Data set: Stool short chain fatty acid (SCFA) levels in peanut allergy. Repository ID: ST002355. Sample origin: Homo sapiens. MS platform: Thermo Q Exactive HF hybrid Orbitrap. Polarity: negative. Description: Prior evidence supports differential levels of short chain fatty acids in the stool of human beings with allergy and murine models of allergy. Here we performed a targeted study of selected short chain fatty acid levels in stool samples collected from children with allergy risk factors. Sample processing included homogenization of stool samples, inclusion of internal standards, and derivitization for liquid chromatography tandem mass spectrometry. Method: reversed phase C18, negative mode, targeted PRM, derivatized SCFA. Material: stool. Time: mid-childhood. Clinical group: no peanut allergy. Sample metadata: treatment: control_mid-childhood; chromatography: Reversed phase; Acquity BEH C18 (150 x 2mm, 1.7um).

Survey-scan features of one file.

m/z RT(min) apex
327.8599 6.28 6.7e3
318.8755 6.28 6.0e3
235.8635 6.29 1.4e4
261.1349 6.29 1.2e4
294.1294 6.29 1.1e4
323.1003 6.29 9.5e3
296.0893 6.29 7.7e3
184.8969 6.29 6.8e3
302.0788 6.29 1.2e4
248.9002 6.29 6.8e3
347.1376 6.30 1.4e4
347.1506 6.30 9.8e3
207.9842 6.30 7.7e3
212.9108 6.30 6.7e3
195.9243 6.30 6.6e3
320.1185 6.30 1.5e4
344.1105 6.30 9.6e3
157.0863 6.30 7.9e3
287.0791 6.31 8.3e3
290.9915 6.31 6.1e3
252.9963 6.31 6.1e3
332.9227 6.31 5.7e3
163.0395 6.31 6.4e3
204.9367 6.31 5.7e3
382.1932 6.32 1.1e4
381.0201 6.32 6.1e3
197.9400 6.32 7.5e3
362.1842 6.33 1.1e4
279.1104 6.33 2.7e4
266.9243 6.33 6.4e3
185.0274 6.34 6.6e3
421.0470 6.34 1.2e4
250.0473 6.34 8.1e3
326.9043 6.35 8.1e3
156.9246 6.35 6.1e3
203.0135 6.35 6.1e3
230.9001 6.36 6.5e3
296.8908 6.37 7.4e3
327.8599 6.37 6.6e3
333.9387 6.37 6.2e3
266.0788 6.37 1.7e4
235.9904 6.37 1.7e4
207.9840 6.37 7.8e3
187.8940 6.37 6.5e3
320.9043 6.38 6.6e3
168.0021 6.38 6.4e3
252.0266 6.38 8.5e3
252.9968 6.38 6.0e3
339.9089 6.39 1.4e4
295.8823 6.39 6.1e3
313.8726 6.39 5.7e3
194.8555 6.39 8.5e3
174.9976 6.39 8.5e3
339.0740 6.39 7.4e3
287.9131 6.39 6.4e3
218.8538 6.39 6.1e3
242.9900 6.40 6.7e3
161.8492 6.40 6.0e3
207.0085 6.40 6.7e3
235.9906 6.41 1.8e4
175.8869 6.41 6.6e3
191.1447 6.42 1.5e4
193.0504 6.42 6.5e3
338.0638 6.43 1.4e4
350.0170 6.43 7.2e3
345.0386 6.43 5.7e3
283.9547 6.43 5.6e3
328.0349 6.43 1.3e4
235.9921 6.43 1.2e4
164.8356 6.43 6.1e3
307.0029 6.43 5.7e3
318.8755 6.44 7.0e3
391.9838 6.44 6.1e3
290.9915 6.44 6.1e3
199.0022 6.44 5.8e3
242.8749 6.45 6.6e3
323.9012 6.45 5.9e3
269.0461 6.46 7.2e3
360.9541 6.47 2.0e4
332.0508 6.47 9.6e3
220.0728 6.47 6.0e3
153.0162 6.47 5.7e3
303.1105 6.47 1.6e4
300.0397 6.47 1.3e4
235.0202 6.47 5.9e3
327.0589 6.48 2.3e4
362.9518 6.48 1.2e4
252.9964 6.48 6.5e3
332.9227 6.49 6.2e3
235.9905 6.50 1.7e4
248.9995 6.50 6.5e3
214.0486 6.50 6.2e3
161.9023 6.50 7.8e3
411.8556 6.50 5.6e3
252.0993 6.51 7.7e3
281.0059 6.51 5.7e3
272.8994 6.51 1.0e4
315.8338 6.52 9.6e3
179.0345 6.52 7.5e3
320.9043 6.52 5.7e3
206.0570 6.53 2.7e4
291.1105 6.53 9.0e3
344.1107 6.53 7.5e3
298.1050 6.53 1.1e4
235.9906 6.54 1.6e4
174.8285 6.54 6.1e3
442.8949 6.54 6.6e3
287.9132 6.54 6.2e3
266.0788 6.54 1.4e4
254.0786 6.55 8.9e3
212.9108 6.55 6.5e3
388.1371 6.56 7.9e3
283.9547 6.56 6.2e3
342.1313 6.56 9.0e3
222.8993 6.56 6.9e3
250.0838 6.57 8.7e3
174.8285 6.57 6.3e3
336.0417 6.57 6.3e3
409.1374 6.57 2.5e4
240.9030 6.57 6.6e3
235.9905 6.58 1.7e4
336.9725 6.58 7.5e3
295.0876 6.58 6.3e3
334.9747 6.59 1.4e4
252.9965 6.59 6.3e3
301.0796 6.59 2.0e4
209.9212 6.59 1.9e4
274.0606 6.59 1.9e4
276.0576 6.59 5.9e3
337.1162 6.60 2.0e4
306.0714 6.60 1.3e4
253.8271 6.60 6.5e3
317.8309 6.60 6.6e3
243.0097 6.60 5.6e3
152.9962 6.60 5.6e3
282.1101 6.61 2.1e4
316.0944 6.62 2.3e4
280.0944 6.62 1.1e4
268.0945 6.62 9.4e3
352.0713 6.62 6.9e3
262.8927 6.63 5.9e3
301.9318 6.63 7.9e3
309.9639 6.64 2.5e4
291.9033 6.64 1.9e4
159.1020 6.64 5.7e3
299.9350 6.64 2.2e4
211.0463 6.64 1.6e4
289.9063 6.65 2.7e4
209.9212 6.65 1.9e4
269.0461 6.65 7.0e3
172.8315 6.65 6.4e3
186.9140 6.65 6.1e3
422.2087 6.66 1.5e4
386.2320 6.67 2.6e4
449.2277 6.67 1.2e4
402.1176 6.67 1.1e4
236.9124 6.67 6.6e3
182.8963 6.67 5.6e3
166.9262 6.68 8.6e3
164.8355 6.68 5.8e3
345.0386 6.68 5.6e3
234.0523 6.69 1.1e4
298.1050 6.69 6.5e3
225.0619 6.69 5.8e3
168.9805 6.69 6.7e3
473.1548 6.69 5.9e3
256.8223 6.69 5.8e3
315.0280 6.69 5.8e3
187.8939 6.70 5.9e3
178.0617 6.71 1.8e4
382.0875 6.71 1.0e4
331.0901 6.71 2.6e4
266.9902 6.72 6.3e3
253.8270 6.72 6.1e3
249.0325 6.73 7.5e3
324.0842 6.74 2.9e4
308.9167 6.74 9.1e3
209.0793 6.74 8.4e3
243.0096 6.74 5.7e3
292.0581 6.75 2.1e4
292.1308 6.75 2.0e4
160.9821 6.76 6.3e3
326.9890 6.76 5.9e3
265.0309 6.76 5.7e3
318.1058 6.76 1.1e4
345.1249 6.76 9.0e3
154.0138 6.76 1.6e4
195.0246 6.76 5.9e3
319.1052 6.77 1.9e4
159.8861 6.77 6.0e3
159.0656 6.77 5.9e3
163.0394 6.77 5.8e3
252.9965 6.78 6.2e3
283.1324 6.79 1.0e4
487.1704 6.79 2.6e4
360.1399 6.80 1.1e4
197.0565 6.80 1.0e4
225.1073 6.80 8.5e3
295.8821 6.80 6.6e3
357.1211 6.80 1.1e4
175.0182 6.80 6.3e3
299.0829 6.80 5.9e3
236.0869 6.81 1.4e4
165.0299 6.82 1.0e4
356.1371 6.82 6.7e3
279.0739 6.83 8.8e3
231.0088 6.83 6.0e3
279.1103 6.83 1.5e4
252.0628 6.83 1.0e4
278.1150 6.83 8.2e3
166.9262 6.83 8.0e3
287.0328 6.83 6.8e3
283.0014 6.83 6.3e3
233.0680 6.84 1.3e4
273.9236 6.84 6.7e3
243.0096 6.84 6.6e3
287.0889 6.84 6.5e3
236.7590 6.84 8.3e3
429.8605 6.84 6.5e3
242.9898 6.84 9.6e3
292.9094 6.84 6.3e3
325.0875 6.85 1.5e4
159.9811 6.85 9.9e3
173.0026 6.85 7.5e3
355.8625 6.85 6.1e3
305.0234 6.85 7.5e3
380.0566 6.85 7.3e3
254.9900 6.86 1.5e4
271.0015 6.86 1.1e4
185.0815 6.86 9.5e3
203.0134 6.86 7.6e3
312.9962 6.86 2.5e4
234.7614 6.86 2.5e4
362.9415 6.86 1.3e4
187.0383 6.86 1.2e4
283.0214 6.87 1.5e4
151.0393 6.87 1.2e4
239.0147 6.88 2.3e4
300.9025 6.88 2.0e4
494.0022 6.88 1.5e4
260.1071 6.88 1.5e4
165.0187 6.88 1.5e4
349.9953 6.88 1.5e4
307.8910 6.88 1.2e4
305.0010 6.88 2.6e4
306.9974 6.88 2.1e4
289.1207 6.88 2.1e4
240.9287 6.88 2.0e4
260.0046 6.88 1.8e4
334.9977 6.88 1.2e4
388.0117 6.88 1.2e4
153.0520 6.89 2.9e4
322.0222 6.89 2.1e4
462.1869 6.89 1.7e4
293.0308 6.89 1.7e4
296.0892 6.89 2.8e4
258.1036 6.89 2.7e4
461.1775 6.89 2.5e4
308.9890 6.89 2.0e4
171.0070 6.89 1.9e4
321.0320 6.89 1.9e4
391.1106 6.89 1.8e4
265.9510 6.89 1.7e4
195.0023 6.89 1.5e4
383.0172 6.89 1.3e4
171.9312 6.89 1.0e4
301.1206 6.90 2.8e4
208.0212 6.90 2.1e4
235.9905 6.90 1.9e4
211.0917 6.90 1.9e4
304.1403 6.90 1.7e4
251.1485 6.90 1.6e4
356.0319 6.90 1.3e4
473.1134 6.90 1.0e4
356.0742 6.91 2.7e4
190.9469 6.91 2.4e4
416.1333 6.91 2.4e4
270.0735 6.91 2.0e4
228.9085 6.91 1.9e4
199.8047 6.91 1.9e4
169.0914 6.91 1.9e4
277.0971 6.91 2.1e4
224.9992 6.91 1.9e4
374.9072 6.91 1.8e4
219.0085 6.91 1.7e4
193.9318 6.91 1.2e4
192.9890 6.92 2.7e4
295.0285 6.92 1.7e4
181.0088 6.92 1.4e4
159.9811 6.92 1.3e4
269.0059 6.92 2.0e4
218.9880 6.92 1.2e4
367.1881 6.92 1.1e4
186.8876 6.92 1.0e4
226.9178 6.93 2.0e4
257.0256 6.93 1.8e4
306.0406 6.93 1.8e4
152.0457 6.93 1.7e4
187.0384 6.93 1.6e4
245.0469 6.93 1.5e4
331.0227 6.93 1.5e4
477.0968 6.93 2.9e4
235.8617 6.93 2.0e4
224.9213 6.93 1.7e4
306.0502 6.93 1.3e4
171.0657 6.93 1.2e4
453.1304 6.94 2.2e4
305.9717 6.94 2.1e4
223.7291 6.94 1.6e4
213.0379 6.94 1.3e4
375.8785 6.94 1.1e4
227.9667 6.94 9.9e3
330.8998 6.94 9.7e3
237.9249 6.94 9.6e3
207.0647 6.94 8.6e3
166.9427 6.94 7.4e3
308.9592 6.94 2.4e4
181.9759 6.94 2.0e4
362.9416 6.94 1.3e4
250.1451 6.94 1.3e4
368.8902 6.94 1.1e4
472.0654 6.94 9.8e3
326.0090 6.94 2.7e4
332.9381 6.94 2.3e4
342.9670 6.94 1.4e4
198.5299 6.94 1.2e4
308.9166 6.94 1.1e4
307.8910 6.94 1.0e4
399.9205 6.94 9.4e3
164.0459 6.94 9.0e3
230.7662 6.95 2.9e4
254.9172 6.95 1.2e4
311.8339 6.95 1.2e4
417.1536 6.95 1.1e4
182.9768 6.95 9.0e3
326.9892 6.95 8.2e3
172.0278 6.95 5.7e3
165.0663 6.95 1.4e4
216.9371 6.95 1.3e4
298.1048 6.95 1.2e4
442.8948 6.95 1.1e4
168.9053 6.95 1.1e4
179.8412 6.95 1.1e4
272.9809 6.95 9.9e3
159.9384 6.95 9.4e3
154.0138 6.95 7.3e3
188.1005 6.95 6.4e3
186.9984 6.95 5.7e3
203.8442 6.96 2.2e4
236.7589 6.96 9.1e3
309.8800 6.96 9.0e3
193.0503 6.96 7.8e3
288.9008 6.96 7.2e3
272.8993 6.96 1.0e4
259.9341 6.96 9.8e3
266.9902 6.96 7.8e3
291.8841 6.96 7.2e3
236.8780 6.96 6.8e3
281.0058 6.96 5.9e3
230.9000 6.96 5.9e3
231.0087 6.97 6.9e3
231.1239 6.97 6.1e3
153.9325 6.98 1.6e4
247.9239 6.98 1.5e4
265.8868 6.98 8.4e3
157.0863 6.98 6.3e3
287.9061 6.99 1.2e4
325.9017 6.99 9.5e3
354.1505 6.99 9.4e3
196.9408 6.99 5.8e3
162.8384 6.99 1.4e4
189.8703 6.99 1.2e4
343.9066 6.99 1.0e4
384.0822 6.99 6.7e3
352.0712 6.99 6.4e3
251.8224 6.99 6.0e3
160.9821 6.99 6.0e3
213.0556 7.00 2.9e4
172.8297 7.00 1.3e4
235.8635 7.00 1.2e4
314.8513 7.00 6.3e3
187.8732 7.00 2.0e4
235.9903 7.00 1.6e4
172.9291 7.00 6.0e3
259.8563 7.01 7.0e3
159.0656 7.01 6.6e3
233.0044 7.01 6.0e3
229.8744 7.02 1.3e4
226.9276 7.02 8.1e3
337.1776 7.02 6.7e3
198.9225 7.02 1.2e4
164.8969 7.02 1.1e4
211.9181 7.02 8.7e3
174.9972 7.03 8.3e3
351.0092 7.03 5.7e3
259.8165 7.03 2.5e4
335.1004 7.03 6.0e3
321.9121 7.03 6.0e3
355.8625 7.04 5.9e3
294.0738 7.05 9.2e3
